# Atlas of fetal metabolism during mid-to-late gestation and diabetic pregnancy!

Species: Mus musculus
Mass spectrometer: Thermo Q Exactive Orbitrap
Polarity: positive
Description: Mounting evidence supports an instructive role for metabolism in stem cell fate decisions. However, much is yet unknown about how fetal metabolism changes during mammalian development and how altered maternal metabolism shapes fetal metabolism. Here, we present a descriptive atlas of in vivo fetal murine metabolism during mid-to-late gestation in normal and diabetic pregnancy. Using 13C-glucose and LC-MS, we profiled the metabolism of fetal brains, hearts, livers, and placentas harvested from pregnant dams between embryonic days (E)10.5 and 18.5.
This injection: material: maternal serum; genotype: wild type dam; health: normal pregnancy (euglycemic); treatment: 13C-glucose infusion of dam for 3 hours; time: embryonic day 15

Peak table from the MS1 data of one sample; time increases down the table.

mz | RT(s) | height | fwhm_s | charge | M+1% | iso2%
228.1223 | 571 | 2.1e4 | 16 | - | - | -
169.1219 | 571 | 2.0e4 | 16 | - | - | -
434.9898 | 574 | 9.1e4 | 35 | - | - | -
212.0141 | 574 | 7.0e4 | 68 | - | - | -
212.0634 | 574 | 6.1e4 | 32 | - | - | -
104.1346 | 574 | 6.0e4 | 16 | - | - | -
315.1568 | 574 | 5.1e4 | 25 | - | - | -
452.0161 | 574 | 4.3e4 | 25 | - | - | -
191.1021 | 574 | 4.1e4 | 25 | - | - | -
527.9549 | 574 | 3.9e4 | 19 | - | - | -
317.0832 | 577 | 2.2e5 | 22 | - | - | -
265.1106 | 577 | 2.0e5 | 25 | - | - | -
607.1538 | 581 | 2.5e5 | 13 | - | - | -
429.9784 | 584 | 3.4e5 | 22 | - | - | -
346.0086 | 584 | 2.9e5 | 22 | - | - | -
629.1030 | 584 | 2.8e5 | 12 | - | - | -
447.9884 | 584 | 1.7e5 | 22 | - | - | -
915.2234 | 584 | 1.7e5 | 25 | - | - | -
114.0545 | 584 | 1.4e5 | 18 | - | - | -
74.0595 | 584 | 5.7e4 | 18 | - | - | -
132.0614 | 587 | 3.6e5 | 18 | - | - | -
146.0433 | 587 | 2.9e5 | 18 | - | - | -
877.2737 | 587 | 2.5e5 | 19 | - | - | -
73.5243 | 587 | 2.3e5 | 18 | - | - | -
86.0593 | 587 | 1.2e5 | 22 | - | - | -
88.0365 | 587 | 8.3e4 | 18 | - | - | -
350.0145 | 590 | 1.6e5 | 28 | - | - | -
101.0463 | 590 | 9.0e4 | 12 | - | - | -
504.1839 | 596 | 3.4e5 | 32 | - | - | -
607.1689 | 599 | 2.2e5 | 10 | - | - | -
147.1123 | 599 | 2.1e5 | 16 | - | - | -
916.2229 | 599 | 6.4e4 | 13 | - | - | -
212.1280 | 599 | 5.0e4 | 43 | - | - | -
214.0985 | 599 | 3.7e4 | 59 | - | - | -
629.1500 | 602 | 1.4e5 | 10 | - | - | -
190.1068 | 602 | 9.9e4 | 66 | - | - | -
315.1392 | 602 | 9.3e4 | 20 | - | - | -
256.1644 | 602 | 7.9e4 | 66 | - | - | -
315.2251 | 602 | 7.0e4 | 17 | - | - | -
192.0496 | 602 | 5.8e4 | 10 | - | - | -
217.0812 | 602 | 4.9e4 | 59 | - | - | -
124.0867 | 602 | 4.1e4 | 69 | - | - | -
212.0630 | 602 | 3.8e4 | 20 | - | - | -
315.0016 | 602 | 2.9e4 | 10 | - | - | -
158.1171 | 602 | 2.8e4 | 119 | - | - | -
616.1746 | 602 | 2.6e4 | 33 | - | - | -
155.1062 | 602 | 2.1e4 | 63 | - | - | -
257.1483 | 602 | 1.8e4 | 63 | - | - | -
337.0602 | 606 | 1.4e5 | 17 | - | - | -
337.1226 | 606 | 7.3e4 | 13 | - | - | -
309.1646 | 606 | 5.7e4 | 20 | - | - | -
147.0760 | 606 | 5.2e4 | 59 | - | - | -
429.0202 | 606 | 4.6e4 | 13 | - | - | -
90.0552 | 606 | 2.3e4 | 73 | - | - | -
492.9863 | 606 | 2.2e4 | 13 | - | - | -
162.0756 | 606 | 1.8e4 | 112 | - | - | -
156.0763 | 609 | 1.5e5 | 27 | - | - | -
142.9476 | 609 | 1.3e5 | 13 | - | - | -
613.1565 | 609 | 1.2e5 | 10 | - | - | -
238.0370 | 609 | 4.8e4 | 13 | - | - | -
159.0759 | 609 | 1.2e4 | 105 | - | - | -
199.0207 | 612 | 3.4e4 | 13 | - | - | -
394.1439 | 612 | 2.3e4 | 16 | - | - | -
171.1371 | 612 | 1.7e4 | 53 | - | - | -
393.0006 | 612 | 1.3e4 | 36 | - | - | -
153.1269 | 612 | 9.5e3 | 102 | - | - | -
194.0654 | 616 | 9.1e4 | 16 | - | - | -
198.9428 | 616 | 6.6e4 | 20 | - | - | -
177.0388 | 616 | 6.1e4 | 16 | - | - | -
291.0480 | 616 | 2.9e4 | 16 | - | - | -
164.9200 | 616 | 2.9e4 | 10 | - | - | -
278.9090 | 616 | 1.2e4 | 30 | - | - | -
101.0711 | 616 | 9.4e3 | 56 | - | - | -
142.9382 | 619 | 1.7e5 | 30 | - | - | -
370.0964 | 619 | 7.3e4 | 17 | - | - | -
429.0101 | 619 | 4.6e4 | 20 | - | - | -
240.9049 | 619 | 4.1e4 | 20 | - | - | -
183.9646 | 619 | 3.1e4 | 23 | - | - | -
331.0731 | 619 | 2.6e4 | 16 | - | - | -
435.0269 | 619 | 2.2e4 | 23 | - | - | -
142.0859 | 619 | 1.4e4 | 109 | - | - | -
556.1358 | 619 | 1.2e4 | 13 | - | - | -
202.9572 | 619 | 1.2e4 | 20 | - | - | -
254.9381 | 619 | 1.1e4 | 39 | - | - | -
315.9366 | 619 | 9.0e3 | 20 | - | - | -
176.9609 | 622 | 1.1e5 | 33 | - | - | -
293.0390 | 622 | 8.7e4 | 13 | - | - | -
292.9591 | 622 | 5.7e4 | 26 | - | - | -
193.9875 | 622 | 5.0e4 | 33 | - | - | -
112.0869 | 622 | 3.9e4 | 63 | - | - | -
372.9248 | 622 | 3.9e4 | 20 | - | - | -
212.0589 | 622 | 3.6e4 | 16 | - | - | -
212.1756 | 622 | 3.4e4 | 49 | - | - | -
212.0859 | 622 | 3.1e4 | 46 | - | - | -
179.0091 | 622 | 2.6e4 | 20 | - | - | -
120.9565 | 622 | 2.2e4 | 17 | - | - | -
625.9124 | 622 | 1.3e4 | 20 | - | - | -
217.9874 | 622 | 1.2e4 | 29 | - | - | -
294.1171 | 622 | 1.2e4 | 20 | - | - | -
161.0632 | 622 | 1.1e4 | 13 | - | - | -
